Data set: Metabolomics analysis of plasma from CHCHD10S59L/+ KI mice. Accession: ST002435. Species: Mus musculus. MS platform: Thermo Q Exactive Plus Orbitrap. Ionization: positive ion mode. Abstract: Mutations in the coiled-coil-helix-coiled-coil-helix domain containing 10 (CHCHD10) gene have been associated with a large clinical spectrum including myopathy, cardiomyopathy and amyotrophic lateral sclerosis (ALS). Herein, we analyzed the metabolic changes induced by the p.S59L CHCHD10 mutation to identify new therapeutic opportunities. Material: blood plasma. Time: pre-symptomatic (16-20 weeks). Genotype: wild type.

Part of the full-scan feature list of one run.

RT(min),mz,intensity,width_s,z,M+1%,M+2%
7.91,114.092,4.3e5,3,-,-,-
7.91,702.435,2.7e5,7,1,38,-
7.92,470.300,3.5e5,4,1,27,-
7.92,144.982,8.3e5,27,-,-,-
7.92,448.318,5.2e5,4,1,33,-
7.93,482.303,2.7e5,3,-,-,-
7.94,112.076,5.6e5,6,-,-,-
7.95,700.455,1.7e6,5,1,35,-
7.95,718.432,3.1e5,5,-,-,-
7.95,501.381,2.7e5,3,1,28,-
7.96,720.483,5.1e5,9,-,-,-
7.96,770.536,2.9e5,4,1,43,25
7.96,732.483,2.6e5,6,1,47,-
7.97,114.092,5.0e5,8,-,-,-
7.97,846.553,3.2e5,9,1,57,-
7.98,698.439,3.4e5,5,1,38,-
7.98,702.471,3.6e5,5,1,41,-
7.99,714.412,4.4e5,6,1,40,-
8.00,706.503,2.8e5,4,1,41,-
8.02,194.139,1.6e6,4,1,8,-
8.02,88.076,1.6e6,49,-,-,-
8.02,112.076,6.1e5,17,-,-,-
8.02,690.436,3.7e5,4,1,39,-
8.02,788.546,3.9e5,5,-,-,-
8.03,744.447,3.6e5,5,1,50,23
8.03,106.087,1.7e6,51,-,-,-
8.03,83.061,1.3e6,34,-,-,-
8.03,74.097,1.0e6,34,-,-,-
8.04,58.066,7.2e5,1,-,-,-
8.05,86.061,9.4e5,13,-,-,-
8.05,313.213,8.4e5,4,1,20,-
8.05,704.487,3.2e5,4,1,44,-
8.05,104.078,5.1e5,1,-,-,-
8.06,351.169,2.4e5,3,-,-,-
8.06,106.087,2.0e6,97,-,-,-
8.06,144.982,7.4e5,9,-,-,-
8.06,378.276,5.7e5,3,-,-,-
8.06,717.455,3.4e5,4,-,-,-
8.06,335.195,2.5e5,4,-,-,-
8.08,664.420,2.0e6,7,1,37,13
8.08,734.499,1.6e6,4,-,-,-
8.08,702.376,2.7e5,4,-,-,-
8.08,59.074,4.1e5,3,-,-,-
8.09,735.502,7.0e5,5,1,29,-
8.09,61.041,5.8e5,38,-,-,-
8.10,100.076,4.4e5,56,-,-,-
8.11,519.392,8.7e5,4,1,31,-
8.11,678.435,3.4e5,3,-,-,-
8.12,716.452,9.4e5,8,-,-,-
8.13,271.202,4.8e5,3,1,24,-
8.13,702.412,6.8e5,5,1,40,-
8.13,732.422,4.0e5,3,1,43,-
8.13,687.443,2.4e5,6,-,-,-
8.14,307.202,6.3e5,3,1,15,-
8.15,718.467,1.1e6,5,1,41,-
8.15,675.445,8.6e5,5,-,-,-
8.15,686.440,6.0e5,5,-,-,-
8.15,758.463,2.4e5,6,1,68,-
8.15,684.424,2.4e5,5,1,42,-
8.15,700.397,4.6e5,3,1,43,-
8.15,98.985,3.3e5,7,-,-,-
8.15,772.479,2.5e5,8,-,-,-
8.15,706.503,2.4e5,4,1,36,-
8.16,72.082,7.4e5,2,-,-,-
8.16,732.482,4.4e5,4,1,46,-
8.16,125.000,3.2e5,3,-,-,-
8.17,184.074,8.2e5,5,-,-,-
8.18,72.082,8.7e5,2,-,-,-
8.18,673.427,7.9e5,6,-,-,-
8.18,704.452,5.7e5,5,1,42,-
8.19,86.061,6.4e5,2,-,-,-
8.21,86.061,6.5e5,11,-,-,-
8.21,154.098,4.9e5,5,-,-,-
8.21,692.452,1.9e6,6,1,40,-
8.21,489.381,1.0e6,5,1,30,5
8.21,678.473,6.1e5,4,1,37,-
8.22,702.437,5.3e5,6,1,42,-
8.22,72.082,9.2e5,9,-,-,-
8.26,680.452,1.7e6,4,1,41,9
8.26,594.415,5.8e5,3,1,32,-
8.26,720.483,3.5e5,5,1,43,12
8.27,688.457,1.5e6,4,1,40,-
8.27,746.462,8.9e5,6,1,39,-
8.27,676.457,6.0e5,4,1,39,-
8.27,114.092,4.8e5,13,1,9,-
8.28,448.318,7.1e5,4,1,24,-
8.28,676.421,1.2e6,5,1,38,-
8.28,224.113,3.6e5,7,1,11,-
8.30,744.421,2.4e5,3,1,49,-
8.31,660.426,1.1e6,4,1,41,-
8.31,650.405,1.1e6,6,1,34,10
8.31,728.450,2.6e5,4,1,50,-
8.31,758.573,6.9e5,1,-,-,-
8.32,282.280,1.1e6,2,1,18,-
8.32,296.259,1.7e6,2,1,18,-
8.32,341.317,4.8e5,2,1,25,-
8.32,530.349,4.8e5,1,1,35,-
8.32,280.264,4.7e5,3,1,19,-
8.32,280.140,2.9e5,24,-,-,-
8.32,485.291,2.5e5,1,-,-,-
8.34,186.957,3.4e5,3,-,-,-
8.34,125.000,2.6e5,7,-,-,-
8.35,325.249,8.2e5,3,1,22,-
8.35,303.885,5.5e5,2,-,-,-
8.35,375.211,2.7e5,3,-,-,-
8.35,688.420,1.1e6,4,1,44,-
8.36,648.424,7.8e5,4,-,-,-
8.36,704.391,6.3e5,4,1,42,15
8.36,700.421,2.6e5,7,-,-,-
8.36,662.429,1.1e6,3,1,47,-
8.36,744.448,3.6e5,8,1,48,-
8.37,74.097,1.7e6,15,1,5,-
8.37,690.437,1.9e6,10,1,36,-
8.37,678.436,7.5e5,5,1,38,-
8.37,678.472,4.2e5,4,1,29,-
8.37,649.429,3.0e5,4,-,-,-
8.38,184.074,1.0e6,7,-,-,-
8.38,760.478,3.7e5,5,1,56,-
8.39,704.452,1.7e6,5,1,42,-
8.39,674.381,1.0e6,4,1,32,14
8.39,86.061,5.6e5,1,-,-,-
8.40,658.408,9.1e5,4,1,35,-
8.41,650.441,2.0e6,4,1,38,-
8.41,799.672,7.9e5,5,1,59,-
8.42,674.441,8.8e5,3,1,41,-
8.42,809.656,5.7e5,4,1,51,-
8.42,836.605,2.9e5,5,1,35,-
8.42,730.432,2.8e5,10,1,44,-
8.42,262.129,2.5e5,25,-,-,-
8.42,785.656,1.6e6,5,-,-,-
8.42,787.668,3.7e5,5,-,-,-
8.43,296.259,1.3e6,1,-,-,-
8.43,282.280,8.1e5,1,1,19,-
8.43,303.885,8.0e5,1,-,-,-
8.43,114.092,4.6e5,8,-,-,-
8.43,280.264,3.7e5,1,-,-,-
8.43,325.249,7.9e5,1,1,26,-
8.43,786.660,7.3e5,5,-,-,-
8.43,112.076,5.7e5,10,-,-,-
8.43,170.118,2.5e5,2,-,-,-
8.43,494.813,2.5e5,1,-,-,-
8.46,72.082,8.4e5,8,-,-,-
8.46,128.071,1.9e6,88,-,-,-
8.46,674.405,9.1e5,5,1,38,-
8.47,83.061,1.1e6,20,1,6,-
8.47,827.667,4.8e5,5,1,50,24
8.47,783.641,4.0e5,4,1,56,-
8.47,702.436,3.6e5,8,1,39,-
8.48,566.383,9.4e5,4,1,29,-
8.48,434.303,6.9e5,4,1,30,-
8.49,622.373,1.8e6,7,1,35,9
8.49,718.432,1.1e6,6,1,44,-
8.49,137.071,7.6e5,1,-,-,-
8.49,282.280,6.1e5,4,1,19,-
8.50,648.389,1.5e6,9,1,43,-
8.50,296.259,1.2e6,4,-,-,-
8.50,112.076,5.8e5,9,-,-,-
8.50,280.264,3.7e5,4,-,-,-
8.50,341.317,3.1e5,4,-,-,-
8.50,72.082,7.4e5,2,-,-,-
8.50,58.066,2.5e5,4,-,-,-
8.51,662.405,1.9e6,6,1,35,-
8.51,74.061,1.6e6,6,1,5,-
8.51,161.131,2.9e5,4,-,-,-
8.51,182.962,2.6e5,4,-,-,-
8.51,101.060,2.9e5,5,-,-,-
8.52,102.056,1.3e6,6,1,5,-
8.52,223.989,1.0e6,6,-,-,-
8.52,303.885,9.7e5,3,-,-,-
8.52,494.813,3.5e5,3,-,-,-
8.52,470.813,2.7e5,3,-,-,-
8.52,382.928,2.6e5,4,-,-,-
8.53,325.249,1.7e6,4,1,18,-
8.53,375.211,3.8e5,4,-,-,-
8.53,825.651,2.8e5,10,1,48,-
8.53,311.234,2.7e5,6,-,-,-
8.53,446.249,2.4e5,4,-,-,-
8.54,580.399,4.7e5,3,1,31,-
8.55,757.625,5.1e5,4,1,45,-
8.57,623.416,1.6e6,7,1,45,9
8.57,704.416,1.1e6,8,1,39,-
8.57,86.061,6.1e5,36,-,-,-
8.57,750.494,5.1e5,4,1,38,14
8.57,144.102,3.1e5,5,-,-,-
8.58,360.265,3.2e5,6,1,33,-
8.58,705.593,3.8e5,4,1,43,12
8.59,732.447,6.2e5,7,1,45,-
8.59,168.113,2.9e5,4,-,-,-
8.59,522.357,4.1e5,5,1,31,-
8.60,494.813,4.2e5,1,-,-,-
8.60,471.797,2.8e5,1,-,-,-
8.61,83.061,1.2e6,27,1,5,-
8.61,112.076,5.4e5,25,-,-,-
8.61,734.461,2.9e5,6,-,-,-
8.61,638.405,7.6e5,4,-,-,-
8.62,808.573,6.6e5,7,1,47,12
8.62,639.412,6.3e5,3,1,40,8
8.62,708.483,3.6e5,12,-,-,-
8.64,305.162,4.7e5,3,1,19,-
8.64,303.885,1.3e6,1,-,-,-
8.64,325.249,1.2e6,2,1,21,-
8.64,282.280,1.0e6,2,1,23,-
8.64,280.264,4.3e5,3,1,22,-
8.64,375.211,3.9e5,2,-,-,-
8.64,382.928,3.0e5,1,-,-,-
8.64,359.912,2.7e5,2,-,-,-
8.65,636.424,6.5e5,5,1,33,8
8.66,660.389,7.3e5,3,1,38,-
8.66,341.317,3.5e5,2,-,-,-
8.66,297.263,2.8e5,2,-,-,-
8.67,589.434,1.9e6,4,1,37,-
8.67,731.609,1.3e6,4,1,51,13
8.67,635.413,1.1e6,5,-,-,-
8.67,304.143,3.3e5,5,-,-,-
8.68,72.082,8.2e5,32,-,-,-
8.68,131.090,6.3e5,147,1,9,-
8.68,84.082,3.5e5,4,-,-,-
8.68,470.813,7.0e5,1,-,-,-
8.68,494.813,6.6e5,1,-,-,-
8.68,200.973,5.7e5,1,-,-,-
8.68,382.928,5.3e5,1,-,-,-
8.68,471.797,5.1e5,1,-,-,-
8.68,299.890,4.8e5,1,-,-,-
8.68,359.912,4.5e5,1,-,-,-
8.68,158.962,3.9e5,1,-,-,-
8.68,488.823,3.9e5,1,-,-,-
8.68,453.786,3.7e5,1,-,-,-
8.68,140.952,3.0e5,1,-,-,-
8.68,512.824,2.5e5,2,-,-,-
8.69,729.593,1.2e6,4,1,51,-
8.70,624.389,4.3e5,3,1,36,-
8.71,664.421,1.5e6,4,-,-,-
8.71,680.451,8.0e5,12,-,-,-
8.72,548.336,3.6e5,3,1,29,-
8.72,525.191,4.2e5,5,-,-,-
8.73,632.394,5.4e5,5,-,-,-
8.75,650.441,1.3e6,6,1,38,9
8.76,325.249,1.2e6,2,-,-,-
8.76,471.797,4.9e5,2,-,-,-
8.76,359.912,3.8e5,2,-,-,-
8.76,723.466,3.2e5,4,-,-,-
8.77,470.813,8.9e5,2,-,-,-
8.77,494.813,8.9e5,2,-,-,-
8.77,453.786,6.4e5,1,-,-,-
8.77,382.928,4.8e5,2,-,-,-
8.77,299.890,3.6e5,2,-,-,-
8.77,301.889,3.3e5,2,-,-,-
8.77,158.962,3.3e5,2,-,-,-
8.77,488.824,2.9e5,2,-,-,-
8.77,311.234,2.9e5,2,-,-,-
8.77,634.374,1.8e6,5,1,38,-
8.77,552.367,1.3e6,4,1,32,-
8.77,636.425,8.5e5,4,-,-,-
8.77,524.336,8.1e5,4,-,-,-
8.77,722.463,8.0e5,4,-,-,-
8.78,98.985,3.9e5,6,-,-,-
8.78,742.537,3.1e5,4,-,-,-
8.80,758.572,3.8e5,1,1,33,-
8.80,236.939,2.6e5,35,-,-,-
8.80,141.959,1.8e6,13,-,-,-
8.80,144.982,1.7e6,27,-,-,-
8.80,325.249,1.7e6,1,1,19,-
8.80,296.259,1.4e6,2,1,17,-
8.80,453.786,1.3e6,1,-,-,-
8.80,488.824,1.3e6,1,-,-,-
8.80,527.851,1.0e6,1,1,37,-
8.80,504.835,9.8e5,1,1,29,-
8.80,113.964,9.0e5,7,-,-,-
8.80,139.988,9.0e5,2,-,-,-
8.80,184.986,8.8e5,2,-,-,-
8.80,128.951,8.3e5,2,-,-,-
8.80,512.824,8.1e5,1,-,-,-
8.80,486.824,8.1e5,1,1,21,-
8.80,382.928,7.9e5,1,1,28,-
8.80,169.978,7.7e5,2,-,-,-
8.80,490.819,7.3e5,1,-,-,-
8.80,186.957,7.3e5,2,-,-,-
8.80,146.981,7.3e5,27,-,-,-
8.80,359.912,7.2e5,1,-,-,-
8.80,282.280,7.2e5,2,-,-,-
8.80,200.973,7.0e5,1,-,-,-
8.80,181.989,6.4e5,1,-,-,-
8.80,170.118,6.3e5,1,-,-,-
8.80,299.890,6.2e5,1,-,-,-
8.80,489.808,5.9e5,1,-,-,-
8.80,492.818,5.7e5,2,-,-,-
8.80,301.889,4.9e5,1,-,-,-
8.80,154.991,4.7e5,6,-,-,-
8.80,182.962,4.6e5,1,-,-,-
8.80,199.988,4.4e5,1,-,-,-
8.80,375.211,4.1e5,1,-,-,-
8.80,141.984,3.7e5,1,-,-,-
8.80,500.840,3.6e5,1,-,-,-
8.80,227.983,3.6e5,1,-,-,-
8.80,140.952,3.4e5,2,-,-,-
8.80,523.856,3.3e5,1,-,-,-
8.80,280.869,3.3e5,1,-,-,-
8.80,140.962,3.3e5,1,-,-,-
8.80,484.829,3.2e5,2,-,-,-
8.80,178.991,3.2e5,1,-,-,-
8.80,186.981,3.2e5,2,-,-,-
8.80,294.244,3.0e5,1,-,-,-
8.80,311.234,2.9e5,1,-,-,-
8.80,341.901,2.8e5,1,-,-,-
8.80,116.972,2.8e5,1,-,-,-
8.80,802.494,2.7e5,2,1,74,-
8.80,165.983,2.6e5,1,-,-,-
8.80,508.829,2.5e5,1,-,-,-
8.80,140.996,2.5e5,2,-,-,-
8.80,143.959,2.5e5,2,-,-,-
8.80,72.938,2.4e5,2,-,-,-
8.81,184.074,1.9e6,5,-,-,-
8.81,622.375,3.5e5,2,-,-,-
8.81,694.431,3.4e5,9,-,-,-
8.81,224.012,3.3e5,5,-,-,-
8.81,664.420,1.5e6,7,1,36,-
8.81,741.533,6.7e5,4,-,-,-
8.81,725.559,6.0e5,4,1,37,-
8.81,125.000,4.5e5,6,-,-,-
8.81,304.143,2.6e5,5,-,-,-
8.81,494.325,1.1e6,6,1,25,6
8.81,676.361,3.3e5,2,1,33,-
8.82,808.573,4.9e5,5,1,52,17
8.82,648.425,4.7e5,10,-,-,-
8.82,610.374,3.7e5,4,1,34,-
8.82,681.455,3.1e5,6,1,22,-
8.82,734.462,2.8e5,8,-,-,-
8.82,739.519,2.5e5,4,1,39,-
8.82,118.062,6.9e5,3,-,-,-
8.84,666.472,1.9e6,4,1,36,-
8.85,720.446,5.4e5,12,1,47,-
8.86,690.400,2.5e5,21,-,-,-
8.86,660.366,1.1e6,4,1,33,12
8.86,628.360,3.0e5,4,-,-,-
8.87,644.392,7.7e5,4,1,36,-
8.87,634.410,2.5e5,9,-,-,-
8.87,637.429,3.4e5,3,1,15,-
8.87,718.467,2.6e5,6,1,45,-
8.87,130.967,3.3e5,9,-,-,-
8.88,644.334,3.3e5,4,-,-,-
8.89,204.098,2.9e5,4,-,-,-
8.90,691.406,3.0e5,3,-,-,-
8.90,650.440,8.4e5,3,1,31,-
8.90,624.389,5.8e5,3,1,37,10
8.90,679.440,3.1e5,11,-,-,-
8.91,303.885,6.1e5,2,-,-,-
8.91,359.912,2.8e5,2,-,-,-
8.92,675.546,1.1e6,4,1,44,12
8.92,680.415,5.4e5,4,1,33,-
8.92,117.068,3.8e5,4,-,-,-
8.92,215.996,3.2e5,4,-,-,-
8.93,622.374,4.4e5,3,1,32,-
8.94,658.410,3.7e5,4,1,34,-
8.94,664.456,3.7e5,4,-,-,-
8.94,475.366,2.5e5,4,1,33,-
8.95,608.429,3.4e5,4,1,39,-
8.96,666.435,4.2e5,16,-,-,-
8.97,524.336,9.2e5,4,1,28,6
8.97,186.113,5.0e5,4,-,-,-
8.98,302.208,2.6e5,4,-,-,-
8.98,325.249,5.7e5,3,-,-,-
8.98,61.041,4.9e5,52,-,-,-
8.99,106.050,1.8e6,4,1,4,-
8.99,60.045,6.0e5,7,-,-,-
9.00,88.040,3.0e5,5,-,-,-
9.00,202.119,2.8e5,19,-,-,-
9.00,437.313,4.6e5,3,1,24,-
9.01,762.457,3.7e5,9,-,-,-
9.02,692.416,1.4e6,5,1,42,22
9.02,706.431,7.6e5,11,1,38,-
9.02,261.145,5.4e5,4,1,13,-
9.02,666.399,5.6e5,8,1,36,9
9.03,83.061,1.3e6,25,1,5,-
9.03,734.462,3.2e5,6,1,45,-
9.03,86.061,5.9e5,3,-,-,-
9.03,155.082,3.3e5,4,-,-,-
9.04,606.414,7.4e5,5,1,34,-
9.04,618.379,4.1e5,5,1,36,-
9.04,803.558,4.3e5,5,1,48,-
9.05,344.219,7.6e5,4,1,21,-
9.05,648.389,4.1e5,5,1,39,-
9.06,61.041,4.6e5,13,-,-,-
9.08,72.082,6.0e5,1,-,-,-
9.08,86.061,5.6e5,3,-,-,-
9.08,216.073,3.4e5,3,-,-,-
9.08,132.066,9.1e5,2,-,-,-
9.08,748.442,3.6e5,14,1,46,-
9.08,632.335,3.2e5,4,-,-,-
9.08,616.360,2.9e5,5,-,-,-
9.08,112.076,5.3e5,10,-,-,-
9.08,157.097,4.3e5,4,-,-,-
9.10,722.462,2.7e5,13,1,32,-
9.11,607.382,7.1e5,6,-,-,-
9.11,652.457,4.8e5,4,1,33,-
9.11,114.055,2.6e5,144,-,-,-
9.12,132.066,2.0e6,4,1,6,-
9.12,86.061,6.9e5,8,1,7,-
9.12,166.087,8.2e5,5,1,11,-
9.13,622.409,1.0e6,4,1,35,8
9.13,622.373,1.2e6,5,1,32,-
